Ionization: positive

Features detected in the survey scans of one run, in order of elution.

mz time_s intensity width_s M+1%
130.011 307 1.1e1 2 -
595.178 308 2.6e1 6 -
186.962 308 3.8e1 8 -
552.271 308 1.3e1 4 -
788.217 309 1.1e1 3 -
115.969 310 1.8e1 7 -
159.968 311 1.5e1 6 -
139.985 312 9.1e0 4 -
114.974 313 1.2e1 8 -
100.510 313 1.6e1 6 -
357.140 314 1.1e1 3 -
141.962 314 3.3e1 16 -
158.010 314 2.7e1 7 -
105.038 314 1.6e1 3 -
159.972 314 1.2e1 3 -
143.965 315 1.2e1 6 -
891.194 316 3.6e1 3 -
112.962 316 1.7e1 4 -
169.986 317 1.5e1 7 -
1531.337 318 2.9e1 2 -
713.263 318 1.4e1 3 -
830.199 318 2.1e1 5 43
546.047 318 2.0e1 4 -
523.268 318 1.2e1 5 -
156.972 319 1.3e1 5 -
509.133 319 9.1e0 5 -
143.968 319 8.1e0 7 -
507.111 320 1.4e1 6 -
393.206 321 1.7e1 3 -
133.106 321 3.4e1 4 -
169.984 321 1.7e1 7 -
115.970 321 1.6e1 7 -
130.013 323 1.5e1 3 -
158.007 324 2.5e1 14 -
172.000 325 1.5e1 8 -
145.938 325 1.2e1 5 -
520.245 325 1.1e1 4 -
449.115 325 9.6e0 4 -
111.521 326 1.0e1 3 -
112.019 326 2.1e1 18 -
141.967 327 3.7e1 4 -
110.021 327 1.9e1 10 -
130.017 328 1.7e1 6 -
392.278 328 1.0e1 4 -
114.976 329 1.1e1 5 -
744.239 330 2.5e1 4 -
112.956 331 9.1e0 4 -
159.969 332 1.5e1 13 -
155.002 332 9.1e0 3 -
115.966 332 1.4e1 13 -
791.152 332 8.8e0 5 -
186.960 334 4.6e1 9 -
141.963 334 3.3e1 8 -
112.017 334 2.0e1 4 -
715.205 334 1.7e1 4 -
802.232 334 1.4e1 2 -
156.970 335 1.4e1 10 -
112.957 337 1.2e1 4 -
139.027 337 8.1e0 6 -
102.013 337 8.7e0 5 -
141.007 338 8.1e0 7 -
720.241 338 2.3e1 5 -
599.318 339 2.8e1 3 -
143.965 340 1.3e1 6 -
112.960 340 1.0e1 5 -
186.964 342 3.9e1 7 -
102.017 342 1.4e1 7 -
172.000 343 2.1e1 7 -
112.020 344 2.0e1 13 -
117.964 345 1.4e1 2 -
158.006 346 2.4e1 3 -
154.994 346 1.3e1 3 -
430.012 347 1.7e1 3 -
169.983 347 1.6e1 6 -
467.055 347 1.0e1 3 -
114.970 348 1.1e1 7 -
131.970 348 9.1e0 5 -
156.977 349 1.1e1 4 -
558.172 350 3.4e1 3 -
719.214 350 1.3e1 3 -
139.995 351 1.3e1 4 -
227.031 352 1.6e1 2 -
130.012 354 1.9e1 4 -
121.034 354 1.5e1 4 -
508.181 354 9.1e0 3 -
233.991 354 1.5e1 4 -
128.955 355 4.7e1 9 -
111.521 355 1.1e1 13 -
158.011 355 2.1e1 5 -
159.968 355 9.2e0 6 -
689.226 356 1.6e1 4 -
340.135 356 2.1e1 3 -
117.941 356 1.5e1 6 -
145.937 356 1.2e1 10 -
143.966 357 1.1e1 3 -
112.961 358 1.3e1 14 -
1485.166 358 9.1e0 4 -
111.989 358 2.3e1 9 -
100.510 358 1.4e1 18 -
156.971 358 1.3e1 5 -
112.018 363 2.8e1 17 -
139.993 363 1.1e1 7 -
775.223 363 2.7e1 4 -
172.001 363 1.5e1 9 -
186.963 364 4.4e1 13 -
659.205 364 4.2e1 3 -
169.982 365 1.5e1 4 -
140.963 365 8.6e0 4 -
158.008 365 2.5e1 16 -
241.892 365 1.1e1 8 -
331.088 366 1.5e1 7 -
117.938 366 1.3e1 3 -
102.015 367 1.3e1 7 -
100.509 367 1.4e1 6 -
186.966 368 4.0e1 3 -
690.226 368 3.7e1 5 -
629.139 368 2.2e1 2 -
182.977 368 9.5e0 5 -
149.956 368 8.1e0 4 -
115.967 368 1.7e1 9 -
100.512 368 1.4e1 10 -
112.963 371 1.7e1 4 -
130.011 371 1.4e1 6 -
111.990 372 1.8e1 3 -
143.967 373 9.1e0 3 -
169.977 373 1.7e1 5 -
186.961 374 4.1e1 7 -
159.971 374 1.5e1 6 -
112.960 375 1.3e1 4 -
126.959 375 8.1e0 4 -
184.993 376 1.3e1 3 -
130.015 376 9.1e0 5 -
114.974 376 1.0e1 4 -
236.939 376 8.7e0 4 -
689.212 377 4.8e1 4 -
169.984 377 1.3e1 3 -
509.151 377 1.3e1 5 -
430.138 379 3.8e1 4 -
143.967 379 1.1e1 9 -
481.330 379 2.8e1 4 -
158.008 379 2.7e1 13 -
145.940 379 1.5e1 5 -
159.975 379 1.0e1 6 -
111.525 379 9.1e0 5 -
141.967 380 3.7e1 5 -
613.169 380 2.1e1 5 -
114.970 380 1.2e1 4 -
714.297 381 1.5e1 3 -
669.200 381 3.0e1 3 67
100.510 382 1.4e1 11 -
111.987 383 2.4e1 11 -
115.969 383 1.9e1 8 -
139.991 383 1.4e1 4 -
113.014 384 1.0e1 2 -
801.237 385 3.9e1 3 -
159.972 385 1.4e1 4 -
130.014 385 1.4e1 8 -
779.242 385 8.1e0 4 -
156.971 387 1.5e1 7 -
159.974 387 1.2e1 4 -
303.887 387 9.1e0 7 -
115.973 388 1.2e1 4 -
419.100 389 3.0e1 3 -
102.016 389 1.4e1 4 -
112.961 389 1.5e1 5 -
111.522 390 1.2e1 3 -
130.012 391 1.5e1 7 -
143.970 392 1.1e1 6 -
117.937 392 8.2e0 5 -
111.988 393 2.5e1 17 -
159.970 393 1.7e1 8 -
154.998 395 1.8e1 5 -
100.512 395 1.4e1 3 -
169.982 396 1.7e1 12 -
115.968 396 1.6e1 9 -
315.237 398 1.6e1 3 -
241.893 398 1.2e1 4 -
764.415 398 9.1e0 6 -
113.016 398 8.1e0 12 -
110.021 399 2.3e1 47 -
156.967 400 1.5e1 4 -
258.894 400 8.1e0 6 -
159.969 401 1.3e1 6 -
112.519 401 8.1e0 9 -
102.016 402 1.2e1 8 -
111.521 402 1.1e1 9 -
143.042 402 9.0e0 5 -
145.934 403 1.6e1 10 -
112.961 403 1.4e1 4 -
139.994 404 1.4e1 6 -
154.994 404 1.6e1 10 -
117.939 404 8.5e0 4 -
149.957 404 8.2e0 4 -
171.998 405 2.3e1 6 -
112.019 406 3.1e1 30 -
111.985 406 2.3e1 8 -
130.013 406 1.1e1 8 -
141.965 406 4.4e1 59 -
145.932 406 1.4e1 5 -
114.972 409 1.3e1 4 -
171.994 409 2.1e1 4 14
149.958 409 8.7e0 6 -
112.965 410 1.1e1 6 -
100.511 410 1.6e1 16 -
158.007 411 2.9e1 36 -
169.982 411 1.7e1 13 -
145.937 412 2.0e1 2 -
143.965 412 1.1e1 8 -
139.990 413 1.2e1 3 -
241.895 413 1.1e1 3 -
186.964 415 4.9e1 18 -
115.969 415 2.3e1 14 -
159.970 415 1.7e1 10 -
111.522 416 1.6e1 6 -
113.018 417 9.1e0 4 -
172.001 418 1.6e1 11 -
114.977 419 1.1e1 7 -
154.996 419 1.6e1 9 -
139.987 419 1.4e1 4 -
130.008 420 1.5e1 4 -
112.018 421 4.5e1 31 -
100.511 421 1.5e1 19 -
303.886 421 1.1e1 5 -
114.972 422 1.2e1 10 -
143.042 422 1.1e1 3 -
258.891 423 1.0e1 4 -
241.891 424 1.2e1 2 -
130.012 425 1.5e1 11 -
172.002 425 1.7e1 4 -
186.962 426 4.6e1 13 -
111.988 426 2.5e1 4 -
169.985 427 1.6e1 6 -
145.930 427 1.5e1 5 -
117.965 427 8.7e0 3 -
159.969 428 1.7e1 6 -
276.209 428 4.8e1 2 -
149.140 428 2.5e1 3 -
301.076 428 1.6e1 4 -
186.963 429 4.2e1 6 -
135.123 429 1.0e1 6 -
362.142 430 1.3e1 3 -
307.094 430 3.2e1 5 -
374.297 430 2.8e1 4 -
257.199 430 1.5e1 5 -
133.104 430 1.0e1 5 -
385.157 431 2.7e1 6 -
149.136 431 2.7e1 5 -
111.985 431 2.5e1 8 -
177.133 431 1.8e1 2 -
159.117 431 1.7e1 4 -
111.522 431 1.2e1 11 -
159.124 431 2.3e1 5 -
135.118 432 9.1e0 3 -
112.961 432 1.4e1 6 -
143.963 433 1.5e1 5 -
156.971 433 1.7e1 5 -
158.006 434 2.4e1 9 -
241.894 434 1.2e1 6 -
130.015 434 9.1e0 5 -
141.963 434 4.3e1 17 -
111.990 435 2.2e1 5 -
117.938 436 9.8e0 9 -
172.000 436 1.7e1 5 -
182.982 437 1.1e1 4 -
236.947 438 9.1e0 4 -
241.888 439 1.0e1 3 -
112.018 440 3.9e1 11 -
111.987 440 2.6e1 9 -
139.992 440 1.9e1 5 -
159.973 441 1.8e1 11 -
156.970 441 1.9e1 4 -
143.966 441 9.1e0 3 -
186.960 442 4.7e1 5 11
154.997 443 1.8e1 3 -
303.887 443 8.1e0 4 -
172.001 444 2.0e1 5 -
113.016 444 9.1e0 8 -
110.021 444 2.6e1 20 -
115.968 444 1.5e1 4 -
102.020 445 1.4e1 2 -
111.523 445 1.1e1 4 -
165.985 445 1.0e1 3 -
112.964 447 1.4e1 4 -
145.931 447 1.2e1 11 -
130.012 448 1.6e1 23 -
467.295 448 8.1e0 4 -
143.965 448 1.2e1 5 -
156.970 449 1.1e1 7 -
141.964 450 3.7e1 18 -
117.964 450 1.0e1 3 -
258.892 450 1.0e1 6 -
111.984 451 2.3e1 13 -
115.967 452 1.6e1 4 -
165.133 453 2.7e1 6 -
267.067 453 9.1e0 2 -
323.087 453 1.8e1 5 -
154.994 453 1.7e1 3 -
283.071 453 1.0e1 6 -
147.125 454 2.5e1 5 -
139.995 454 1.4e1 14 -
156.973 454 9.9e0 6 -
100.510 456 1.9e1 12 -
385.172 457 3.9e1 6 -
213.153 457 2.4e1 7 -
158.010 457 2.2e1 4 -
366.155 457 4.8e1 4 -
385.177 457 4.5e1 7 -
149.138 457 3.8e1 8 -
717.417 457 2.8e1 4 -
177.132 457 2.3e1 3 -
253.078 457 1.1e1 5 -
278.222 458 1.9e1 3 -
376.315 458 1.9e1 7 -
599.324 458 3.6e1 4 20
387.177 458 3.3e1 5 29
135.121 458 1.5e1 4 -
133.103 458 1.5e1 4 -
171.999 458 1.5e1 9 -
167.150 458 8.1e0 7 -
154.993 459 1.3e1 5 -
386.181 459 1.1e1 4 -
139.990 459 1.6e1 15 -
182.969 459 9.4e0 5 -
271.087 460 2.7e1 3 -
112.957 460 1.5e1 4 -
184.993 461 9.1e0 5 -
121.108 461 9.1e0 4 -
241.890 462 1.4e1 4 -
180.153 463 2.4e1 8 -
137.136 463 1.7e1 5 -
133.102 463 1.3e1 5 -
269.090 463 4.7e1 6 -
119.090 463 1.6e1 3 -
135.120 463 1.5e1 4 -
239.077 463 1.3e1 3 -
198.158 463 1.0e1 7 -
453.287 464 1.1e1 4 -
117.940 464 8.4e0 4 -
115.970 464 1.6e1 6 -
105.073 464 1.2e1 7 -
112.960 465 1.4e1 4 -
236.073 465 1.0e1 3 -
172.002 467 1.4e1 5 -
113.016 467 1.0e1 10 -
154.998 467 2.0e1 7 -
258.892 467 8.1e0 5 -
111.986 468 2.1e1 3 -
115.967 468 1.9e1 13 -
112.016 468 3.8e1 3 -
169.985 468 1.8e1 9 -
117.968 468 1.1e1 4 -
313.277 469 8.1e0 5 -
236.945 471 8.1e0 3 -
186.961 472 4.3e1 4 -
143.966 472 1.6e1 5 -
112.968 472 1.1e1 5 -
110.019 473 2.6e1 32 -
638.248 473 2.2e1 3 -
115.970 473 2.1e1 5 -
139.990 473 2.1e1 14 -
159.972 473 1.4e1 4 -
258.895 473 1.0e1 5 -
111.985 475 2.6e1 10 -
159.965 475 1.4e1 3 -
153.990 475 8.1e0 4 -
172.000 476 1.8e1 6 -
241.892 476 1.4e1 8 -
139.994 477 1.8e1 4 -
111.522 477 1.7e1 7 -
130.014 477 1.4e1 12 -
679.273 477 1.3e1 5 -
639.251 478 2.4e1 3 -
130.011 478 1.3e1 8 -
550.317 478 3.8e1 8 -
257.234 478 2.4e1 7 -
568.331 478 2.0e1 6 -
112.521 478 8.1e0 4 -
111.989 479 2.0e1 4 -
638.242 480 4.2e1 7 -
531.302 480 2.5e1 10 -
283.252 480 1.9e1 5 -
551.313 480 9.1e0 4 -
171.997 480 1.7e1 6 -
513.285 480 1.4e1 5 -
115.969 481 1.4e1 7 -
302.260 481 1.3e1 5 -
156.978 482 1.7e1 5 -
145.936 482 1.6e1 7 -
182.975 484 1.9e1 5 -
159.969 484 1.5e1 9 -
467.281 484 1.1e1 4 -
449.277 485 9.1e0 5 -
102.017 485 1.1e1 6 -
143.967 485 1.0e1 3 -
112.517 485 9.1e0 10 -
141.964 486 4.3e1 29 -
169.985 487 1.8e1 6 -
114.972 487 1.4e1 9 -
549.316 487 1.2e1 3 -
154.995 488 2.1e1 9 -
